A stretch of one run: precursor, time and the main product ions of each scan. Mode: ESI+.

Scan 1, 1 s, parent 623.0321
{"ions": [[287.9478,5],[289.9401,8],[329.9543,6],[331.9545,12],[351.9605,10],[353.9536,6],[393.9711,25],[413.9756,14],[415.9693,15],[455.9873,20],[457.9837,7],[475.9963,25],[477.9878,40],[478.9815,5],[540.0061,100],[541.0078,11],[558.0178,34],[623.0329,81]]}

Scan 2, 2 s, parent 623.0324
{"ions": [[287.9507,5],[289.9411,8],[291.9407,6],[331.9537,14],[333.9512,5],[351.9600,9],[353.9532,5],[393.9713,21],[413.9751,14],[415.9733,13],[455.9900,20],[457.9834,7],[475.9940,23],[477.9891,40],[540.0073,100],[541.0100,14],[558.0168,32],[623.0300,88]]}

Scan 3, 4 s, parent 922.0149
{"ions": [[301.1113,3],[301.1403,12],[302.1081,3],[302.1430,3],[304.8565,2],[428.9066,2],[677.9521,2],[922.0089,100]]}

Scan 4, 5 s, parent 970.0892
{"ions": [[167.0505,9],[349.0582,100],[350.0655,22],[351.0586,5],[359.8423,5],[367.0682,6],[368.0596,6],[390.0859,7],[394.9625,5],[548.5376,5],[622.0269,7],[643.9102,5],[643.9988,25],[645.0273,10]]}

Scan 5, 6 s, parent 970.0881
{"ions": [[348.9862,9],[349.0615,100],[350.0077,5],[350.0634,12],[367.0599,11],[390.0963,6],[643.8954,6],[643.9614,11],[644.0116,32],[645.0120,10],[679.5886,5]]}

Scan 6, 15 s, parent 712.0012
{"ions": [[135.0093,6],[158.9622,47],[169.9840,13],[174.9402,12],[226.8809,6],[226.9497,100],[242.9282,45],[280.0968,6],[288.9167,9],[294.9309,6],[362.9268,28],[363.9318,9],[378.8981,8],[430.9135,25],[498.8733,6],[634.8713,6],[643.9994,34],[645.0193,9]]}

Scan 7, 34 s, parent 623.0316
{"ions": [[289.9433,8],[291.9380,6],[329.9576,5],[331.9540,10],[351.9580,8],[353.9518,6],[393.9691,20],[395.9659,5],[413.9772,14],[415.9702,14],[455.9866,17],[457.9828,6],[475.9936,23],[477.9888,38],[540.0068,100],[541.0078,12],[558.0135,27],[623.0318,99]]}

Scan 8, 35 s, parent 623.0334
{"ions": [[269.9336,4],[289.9422,5],[290.9253,5],[331.9500,10],[351.9594,10],[353.9543,6],[393.9693,21],[413.9754,15],[415.9720,13],[455.9883,20],[457.9810,6],[475.9964,23],[477.9899,39],[478.9800,5],[540.0063,99],[541.0084,11],[558.0211,36],[623.0318,100]]}

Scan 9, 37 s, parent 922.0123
{"ions": [[301.1329,13],[356.8968,2],[426.0108,3],[657.9741,2],[677.9758,3],[697.9667,2],[789.9877,7],[922.0112,100]]}

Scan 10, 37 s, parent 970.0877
{"ions": [[348.9441,4],[349.0577,100],[350.0639,22],[367.0787,6],[368.0831,3],[390.0888,5],[644.0115,20],[645.9858,3]]}

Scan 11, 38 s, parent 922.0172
{"ions": [[301.0885,3],[301.1394,14],[644.0125,3],[789.9445,4],[790.0374,2],[922.0166,100]]}

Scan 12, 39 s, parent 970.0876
{"ions": [[132.9865,5],[251.8551,5],[349.0576,100],[350.0294,12],[350.0616,29],[390.0902,7],[420.9508,5],[572.6868,5],[644.0145,47],[645.0133,8],[653.8563,6],[880.8101,5]]}

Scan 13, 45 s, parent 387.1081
{"ions": [[152.0596,7],[153.0722,19],[215.0183,7],[229.0905,5],[233.0338,9],[234.0297,5],[251.0386,5],[267.9437,3],[326.9221,4],[327.0045,8],[327.0747,100],[328.0809,16],[329.0743,6]]}

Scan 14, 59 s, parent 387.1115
{"ions": [[130.9384,4],[152.0586,12],[153.0675,11],[169.0689,4],[171.0661,5],[215.0283,9],[224.9969,4],[228.0683,4],[229.0876,9],[233.0350,20],[234.0448,4],[251.0469,11],[252.0461,5],[327.0133,7],[327.0751,100],[328.0816,12]]}

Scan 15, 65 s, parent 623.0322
{"ions": [[287.9467,5],[289.9426,8],[291.9361,5],[331.9542,12],[351.9602,9],[353.9564,7],[393.9658,25],[413.9743,16],[415.9701,14],[455.9858,21],[457.9774,8],[475.9905,22],[477.9901,40],[540.0054,100],[541.0117,13],[558.0174,30],[559.0197,5],[623.0308,83]]}

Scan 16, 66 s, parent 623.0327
{"ions": [[289.9433,8],[329.9579,5],[331.9531,13],[349.9662,5],[351.9581,11],[353.9520,5],[393.9712,23],[413.9748,15],[415.9721,16],[455.9873,21],[457.9843,8],[475.9907,22],[477.9898,43],[540.0051,100],[541.0101,13],[558.0176,37],[559.0204,5],[623.0334,93]]}

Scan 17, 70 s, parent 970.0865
{"ions": [[168.0526,5],[330.9458,6],[348.9762,6],[349.0606,100],[350.0646,20],[351.0501,7],[622.0273,6],[643.9193,9],[644.0146,30]]}

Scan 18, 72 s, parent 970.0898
{"ions": [[138.0586,5],[152.0642,5],[349.0076,12],[349.0623,100],[350.0447,24],[351.0594,6],[390.0966,9],[418.0505,6],[614.8826,5],[644.0175,36]]}

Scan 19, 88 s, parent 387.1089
{"ions": [[152.0644,12],[152.9821,4],[153.0704,14],[206.9890,4],[215.0222,5],[220.9627,4],[228.0845,4],[233.0322,19],[234.0402,5],[235.0540,5],[251.0509,9],[297.0385,4],[309.0638,4],[326.9644,5],[327.0763,100],[328.0509,12],[328.0867,19],[329.0858,4]]}

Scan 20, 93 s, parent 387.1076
{"ions": [[152.0594,3],[153.0727,10],[168.0582,4],[215.0313,4],[228.0906,3],[229.0970,5],[233.0319,11],[234.0407,6],[251.0486,12],[327.0778,100],[328.0787,17],[329.0690,5]]}

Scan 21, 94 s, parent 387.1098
{"ions": [[149.0187,3],[152.0651,7],[153.0677,16],[166.9809,3],[169.0002,3],[229.0987,9],[232.9750,3],[233.0382,23],[251.0306,6],[252.0499,5],[314.1707,3],[326.9848,6],[327.0727,100],[328.0787,22],[329.0767,5],[360.9142,4],[368.1008,3]]}

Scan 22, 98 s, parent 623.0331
{"ions": [[289.9459,7],[331.9552,13],[333.9514,5],[351.9577,9],[393.9677,20],[395.9645,5],[413.9766,17],[415.9719,14],[455.9860,20],[457.9783,7],[475.9933,22],[477.9884,40],[478.9891,5],[540.0067,100],[541.0094,12],[558.0167,31],[559.0205,5],[623.0323,84]]}

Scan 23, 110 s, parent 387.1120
{"ions": [[152.0630,8],[153.0709,5],[167.0153,5],[168.0504,3],[201.0869,4],[228.0825,5],[229.0775,3],[229.1016,4],[233.0384,16],[251.0338,10],[257.1345,3],[259.1058,3],[327.0755,100],[328.0815,16],[329.0747,3],[368.1099,4]]}

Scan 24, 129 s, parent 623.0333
{"ions": [[289.9400,6],[291.9426,5],[331.9544,13],[351.9593,9],[353.9568,6],[373.9615,5],[393.9683,21],[413.9747,17],[415.9714,15],[455.9875,22],[457.9794,5],[475.9919,24],[477.9883,38],[478.9879,6],[540.0054,100],[541.0099,11],[558.0181,37],[623.0313,91]]}

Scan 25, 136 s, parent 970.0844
{"ions": [[349.0577,100],[350.0620,23],[643.8897,5],[644.0114,23],[645.0187,8]]}

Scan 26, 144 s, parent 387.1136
{"ions": [[153.0669,17],[169.0692,4],[171.0921,5],[228.0988,7],[229.1056,5],[233.0355,22],[248.0502,4],[251.0213,5],[251.0502,9],[265.0065,4],[274.0096,4],[289.9939,4],[327.0748,100],[328.0775,14],[329.0884,5],[332.2110,4]]}

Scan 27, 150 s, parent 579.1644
{"ions": [[146.0745,4],[226.0249,4],[227.0353,3],[262.7844,3],[301.0715,100],[302.0660,16],[303.0714,13],[339.2270,3],[371.0677,4],[373.0573,3]]}

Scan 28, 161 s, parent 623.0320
{"ions": [[289.9408,9],[290.9255,5],[329.9544,6],[331.9521,12],[351.9623,10],[373.9625,5],[393.9698,25],[413.9797,17],[415.9714,14],[455.9856,19],[457.9846,7],[475.9940,24],[477.9905,41],[478.9885,5],[540.0067,100],[541.0104,12],[558.0186,38],[623.0314,95]]}

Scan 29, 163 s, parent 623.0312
{"ions": [[269.9360,5],[287.9481,5],[289.9420,6],[331.9522,13],[351.9562,9],[393.9700,24],[395.9674,6],[413.9755,16],[415.9701,13],[455.9862,20],[457.9860,7],[475.9932,23],[477.9905,43],[478.9925,5],[540.0066,100],[541.0089,12],[558.0174,33],[623.0323,84]]}

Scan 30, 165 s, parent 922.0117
{"ions": [[153.0547,3],[299.0941,3],[301.0693,16],[301.1400,6],[349.0508,3],[565.9571,3],[789.9994,4],[922.0105,100]]}

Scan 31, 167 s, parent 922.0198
{"ions": [[301.0362,3],[301.0736,14],[301.1424,10],[302.0793,3],[319.9235,2],[349.0561,7],[536.7761,3],[565.9800,3],[622.0487,3],[789.9758,4],[888.8764,3],[922.0145,100]]}

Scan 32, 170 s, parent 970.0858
{"ions": [[348.9794,8],[349.0561,100],[350.0606,27],[367.0773,9],[643.8828,5],[644.0182,26],[645.0026,8],[708.8507,6],[716.8707,5]]}

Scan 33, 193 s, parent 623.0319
{"ions": [[125.9910,5],[269.9332,5],[289.9440,7],[331.9537,14],[351.9606,9],[353.9521,5],[373.9631,5],[393.9699,22],[413.9751,15],[415.9722,12],[455.9880,18],[475.9946,24],[477.9879,35],[478.9809,5],[540.0057,100],[541.0086,13],[558.0168,33],[623.0333,82]]}

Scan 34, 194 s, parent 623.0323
{"ions": [[269.9382,5],[289.9418,8],[311.9487,5],[331.9508,14],[351.9572,10],[353.9532,6],[373.9660,5],[393.9643,21],[413.9751,14],[415.9698,14],[455.9870,21],[457.9792,8],[475.9928,24],[477.9906,38],[540.0064,100],[541.0115,12],[558.0161,32],[623.0330,93]]}

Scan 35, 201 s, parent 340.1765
{"ions": [[131.0717,96],[158.9935,90],[173.0289,100],[174.0635,82],[228.8882,92],[327.0689,81]]}

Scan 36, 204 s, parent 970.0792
{"ions": [[140.1050,4],[243.1149,4],[349.0581,100],[350.0223,6],[350.0653,11],[385.1588,4],[390.0803,6],[487.8537,4],[622.0373,4],[643.9308,7],[644.0048,22],[644.9547,5],[645.0125,5],[804.1338,4]]}

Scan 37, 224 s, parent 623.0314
{"ions": [[287.9486,5],[289.9405,7],[331.9486,13],[351.9582,12],[353.9593,5],[393.9703,22],[395.9692,6],[413.9779,18],[415.9716,14],[455.9862,21],[457.9820,7],[475.9944,26],[477.9893,43],[478.9889,7],[540.0056,100],[541.0089,13],[558.0180,38],[623.0320,92]]}

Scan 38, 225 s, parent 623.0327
{"ions": [[289.9426,9],[290.9250,6],[331.9510,12],[333.9449,6],[351.9603,12],[353.9535,6],[393.9698,27],[413.9749,15],[415.9715,14],[455.9890,24],[457.9821,7],[475.9932,27],[477.9885,36],[540.0044,100],[541.0076,11],[558.0165,34],[559.0206,6],[623.0309,89]]}

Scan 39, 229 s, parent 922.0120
{"ions": [[123.0766,3],[301.0933,3],[301.1453,7],[349.0592,4],[623.0367,3],[678.0142,3],[789.9805,5],[922.0179,100]]}

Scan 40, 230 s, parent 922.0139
{"ions": [[104.0965,3],[104.1165,3],[112.0482,3],[189.0514,3],[204.0754,3],[301.0508,3],[301.1496,8],[302.1414,3],[469.1130,3],[565.9661,4],[677.9521,5],[734.0201,3],[746.1234,3],[789.9760,4],[922.0129,100]]}

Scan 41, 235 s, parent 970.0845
{"ions": [[175.0344,5],[228.1310,5],[301.0432,5],[348.9831,6],[349.0589,100],[349.9474,5],[350.0645,24],[390.0963,7],[644.0125,35],[645.0050,9],[820.2053,5]]}

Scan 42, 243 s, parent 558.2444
{"ions": [[184.1579,4],[233.0794,3],[242.0019,5],[293.2365,4],[337.2206,4],[381.2583,3],[430.1572,3],[555.3124,4],[556.1755,4],[558.2457,100]]}

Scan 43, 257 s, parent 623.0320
{"ions": [[269.9351,5],[289.9417,7],[291.9387,5],[331.9524,11],[351.9594,8],[393.9672,21],[413.9735,14],[415.9709,14],[455.9871,20],[457.9828,7],[475.9946,22],[477.9881,38],[478.9875,5],[540.0060,100],[541.0075,10],[558.0169,30],[559.0179,4],[623.0312,100]]}

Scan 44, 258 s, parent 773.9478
{"ions": [[319.2419,3],[337.2511,17],[338.2523,4],[462.2657,100],[463.2690,31],[464.2658,10],[465.2643,2],[480.2773,45],[481.2792,13],[482.2838,4],[498.2870,25],[499.2908,8],[500.2914,3],[516.2983,9],[517.3023,3]]}

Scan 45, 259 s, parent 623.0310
{"ions": [[289.9454,6],[331.9518,8],[351.9578,9],[353.9546,5],[373.9645,4],[393.9678,20],[395.9631,5],[413.9749,12],[415.9702,15],[455.9861,18],[457.9826,6],[475.9955,22],[477.9889,38],[478.9903,5],[540.0062,97],[541.0089,11],[558.0166,32],[623.0326,100]]}

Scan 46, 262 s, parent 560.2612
{"ions": [[157.1121,2],[233.0740,3],[237.1672,2],[242.0080,3],[255.9989,2],[337.2209,2],[338.2532,2],[384.1782,2],[523.2296,3],[524.2136,3],[525.2818,2],[554.2518,2],[556.2328,2],[557.2355,2],[558.1729,3],[558.2446,4],[560.2648,100]]}

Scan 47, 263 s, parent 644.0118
{"ions": [[201.1720,5],[290.9520,5],[330.9997,5],[337.2572,6],[337.9470,4],[462.2551,6],[534.3174,5],[554.2476,100],[555.1562,5],[555.2482,19],[560.2397,6],[572.2460,5],[572.2878,6],[573.2178,4],[573.2677,11],[603.0148,6],[634.1722,5],[644.0040,21]]}

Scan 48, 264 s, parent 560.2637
{"ions": [[147.9604,2],[233.0835,2],[242.0072,2],[288.1151,2],[293.2042,2],[319.2495,2],[337.2242,2],[506.2108,2],[524.2243,5],[524.2495,5],[525.2396,2],[558.1947,4],[558.2384,6],[560.2601,100]]}

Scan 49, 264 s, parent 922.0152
{"ions": [[185.1241,4],[301.1416,6],[302.0660,4],[337.2603,3],[554.2157,4],[555.2000,5],[560.2661,17],[561.2610,10],[790.0159,6],[803.3563,5],[922.0137,100]]}

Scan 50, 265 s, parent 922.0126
{"ions": [[299.1129,4],[301.1381,5],[462.2483,5],[498.2908,3],[520.2596,4],[542.2504,9],[543.2408,5],[554.2371,5],[560.2612,9],[600.2004,4],[677.9675,5],[678.0002,6],[757.7477,5],[815.8461,5],[922.0153,100]]}

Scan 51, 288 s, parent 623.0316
{"ions": [[287.9462,4],[289.9425,7],[331.9524,10],[351.9596,9],[353.9530,6],[373.9641,5],[393.9688,20],[413.9763,13],[415.9715,15],[455.9878,22],[457.9798,6],[475.9925,22],[477.9900,39],[478.9898,6],[540.0057,100],[541.0073,12],[558.0177,36],[623.0308,99]]}

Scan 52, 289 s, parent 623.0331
{"ions": [[289.9383,6],[290.9261,5],[329.9590,5],[331.9531,12],[351.9599,10],[353.9594,5],[393.9691,22],[395.9692,5],[413.9781,15],[415.9729,13],[455.9874,20],[457.9851,7],[475.9947,21],[477.9880,38],[540.0059,100],[541.0090,10],[558.0172,30],[623.0306,83]]}

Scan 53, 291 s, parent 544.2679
{"ions": [[105.0743,2],[282.9951,1],[290.0108,2],[319.1319,1],[404.2040,1],[421.0454,1],[524.3455,2],[526.2062,2],[526.2568,6],[528.2494,2],[538.1814,1],[538.2377,3],[542.2466,3],[544.2684,100]]}

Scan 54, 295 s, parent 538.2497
{"ions": [[104.1116,10],[125.0001,11],[147.9977,6],[159.1192,5],[184.0740,100],[185.0745,8],[258.1031,5],[399.3202,5],[484.2535,4],[500.2979,5],[502.1916,5],[502.2570,8],[518.3063,8],[518.3314,8],[520.2425,22],[521.1712,5],[521.2422,6],[538.2463,70]]}

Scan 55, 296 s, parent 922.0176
{"ions": [[135.0052,5],[151.0721,4],[203.1745,5],[247.1292,5],[301.1412,7],[369.0485,4],[377.1836,5],[462.2648,5],[464.2802,4],[544.2700,12],[545.2513,7],[545.3017,4],[591.3180,5],[693.1705,5],[789.9760,5],[830.7133,5],[907.3994,5],[922.0161,100]]}

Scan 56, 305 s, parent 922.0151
{"ions": [[172.1065,4],[293.1054,4],[298.1341,4],[301.1317,5],[448.0565,4],[448.8172,4],[470.2892,5],[472.3040,52],[473.3013,7],[474.2850,5],[494.2775,6],[922.0089,100]]}

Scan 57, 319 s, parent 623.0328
{"ions": [[269.9385,6],[289.9399,9],[290.9214,5],[331.9524,11],[333.9496,6],[351.9574,10],[393.9691,23],[413.9776,16],[415.9735,14],[455.9865,25],[457.9825,7],[475.9969,21],[477.9905,40],[478.9796,6],[540.0079,100],[541.0070,11],[558.0188,32],[623.0333,81]]}

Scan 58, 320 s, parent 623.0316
{"ions": [[287.9457,7],[291.9395,6],[331.9540,15],[351.9555,8],[393.9727,21],[395.9618,5],[413.9750,15],[415.9736,15],[455.9883,19],[457.9825,6],[475.9892,25],[477.9886,47],[478.9915,5],[539.8965,6],[540.0056,100],[541.0099,13],[558.0170,30],[623.0340,77]]}

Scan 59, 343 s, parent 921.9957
{"ions": [[301.1719,100],[556.9908,81]]}

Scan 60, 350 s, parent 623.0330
{"ions": [[269.9340,8],[289.9404,7],[290.9283,6],[331.9499,13],[351.9587,9],[353.9543,6],[393.9688,25],[395.9646,6],[413.9788,13],[415.9671,17],[455.9865,24],[457.9824,6],[475.9930,26],[477.9905,40],[540.0031,100],[541.0115,15],[558.0162,38],[623.0308,84]]}

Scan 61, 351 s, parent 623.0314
{"ions": [[287.9467,6],[289.9425,8],[291.9393,6],[331.9537,14],[351.9584,10],[353.9564,6],[393.9721,29],[413.9765,15],[415.9728,14],[455.9887,23],[457.9823,7],[475.9901,24],[477.9890,47],[478.9740,6],[540.0075,100],[541.0113,14],[558.0180,37],[623.0317,90]]}

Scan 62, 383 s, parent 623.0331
{"ions": [[269.9371,6],[287.9481,6],[289.9411,7],[291.9348,6],[331.9520,14],[351.9562,12],[353.9553,6],[393.9659,23],[413.9751,17],[415.9746,17],[455.9841,23],[457.9761,6],[475.9931,22],[477.9859,42],[540.0055,100],[541.0087,12],[558.0159,31],[623.0320,84]]}

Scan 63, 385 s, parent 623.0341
{"ions": [[289.9412,7],[291.9335,6],[331.9527,12],[351.9616,11],[353.9522,7],[393.9695,23],[395.9565,6],[413.9756,18],[415.9670,12],[455.9854,22],[457.9906,6],[475.9933,26],[477.9894,42],[478.9902,6],[540.0068,100],[541.0093,11],[558.0153,38],[623.0313,89]]}

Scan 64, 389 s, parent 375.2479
{"ions": [[104.1052,5],[191.1389,5],[249.1055,9],[283.0847,4],[375.2437,100]]}

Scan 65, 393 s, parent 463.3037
{"ions": [[111.0378,4],[135.0057,5],[185.1274,5],[215.0845,6],[241.0644,4],[274.1575,5],[293.0487,4],[407.1939,4],[463.3039,100]]}

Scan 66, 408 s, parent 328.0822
{"ions": [[152.0599,40],[153.0458,10],[153.0687,58],[154.0633,13],[168.0603,22],[170.0626,7],[175.0096,7],[215.0122,10],[215.0288,16],[227.0801,7],[228.0858,27],[229.1022,19],[233.0352,100],[234.0310,13],[251.0440,55],[274.0614,9],[309.0594,13],[328.0791,20]]}

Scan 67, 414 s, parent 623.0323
{"ions": [[287.9430,5],[289.9418,7],[290.9271,6],[331.9535,18],[351.9601,11],[373.9659,5],[393.9703,23],[413.9707,11],[415.9755,18],[455.9891,22],[457.9857,5],[475.9945,26],[477.9909,39],[478.9977,6],[540.0072,100],[541.0145,12],[558.0162,38],[623.0323,95]]}

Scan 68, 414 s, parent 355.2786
{"ions": [[103.0277,6],[121.0981,7],[133.0685,8],[149.0636,10],[151.0697,9],[171.0142,5],[211.1551,6],[303.1810,7],[355.2804,100]]}

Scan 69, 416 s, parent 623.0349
{"ions": [[289.9489,7],[290.9305,5],[331.9560,13],[351.9559,9],[391.9769,5],[393.9709,21],[395.9555,6],[413.9759,11],[415.9766,13],[455.9822,19],[457.9798,6],[475.9949,26],[477.9896,29],[478.9913,6],[540.0052,100],[541.0078,11],[558.0193,34],[623.0338,69]]}

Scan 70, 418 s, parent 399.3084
{"ions": [[127.0829,6],[133.9723,9],[135.1177,6],[165.1252,6],[177.1564,6],[184.0458,6],[184.0833,5],[311.2891,11],[339.1341,5],[357.2712,6],[363.3225,6],[393.9736,7],[399.3061,100]]}

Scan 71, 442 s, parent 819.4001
{"ions": [[158.9594,5],[184.0203,6],[184.0748,100],[185.0751,15],[226.9537,10],[289.9305,6],[301.2127,5],[349.0179,7],[349.0630,23],[350.0671,5],[414.8865,5],[463.3258,6],[493.2513,10],[493.3254,84],[494.3243,25],[495.3188,6],[567.1166,5],[639.5213,5]]}

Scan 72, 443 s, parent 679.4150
{"ions": [[132.9874,2],[135.0009,3],[140.0705,2],[184.0736,8],[200.9458,2],[230.1538,3],[243.1310,3],[307.2660,2],[310.9314,3],[393.2729,2],[399.1479,2],[401.2195,2],[621.9094,2],[677.4254,3],[679.4120,100]]}

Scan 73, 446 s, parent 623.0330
{"ions": [[125.9934,9],[289.9464,16],[290.9239,8],[291.9433,8],[331.9536,11],[351.9588,7],[393.9686,30],[395.9691,7],[413.9696,16],[415.9721,16],[455.9884,20],[457.9858,8],[475.9946,23],[477.9883,45],[540.0050,100],[541.0050,11],[558.0217,28],[623.0295,85]]}

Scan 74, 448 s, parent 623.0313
{"ions": [[289.9397,6],[291.9374,6],[309.9536,5],[329.9596,6],[331.9513,14],[351.9593,9],[373.9656,5],[393.9721,30],[413.9724,16],[415.9711,17],[455.9852,24],[457.9870,5],[475.9943,23],[477.9847,37],[540.0070,100],[541.0108,15],[558.0144,31],[623.0349,71]]}

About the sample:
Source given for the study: animalia
MS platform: maXis
Preparation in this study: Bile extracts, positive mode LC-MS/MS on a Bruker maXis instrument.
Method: positive mode LC-MS/MS, maXis
Material: bile
Project: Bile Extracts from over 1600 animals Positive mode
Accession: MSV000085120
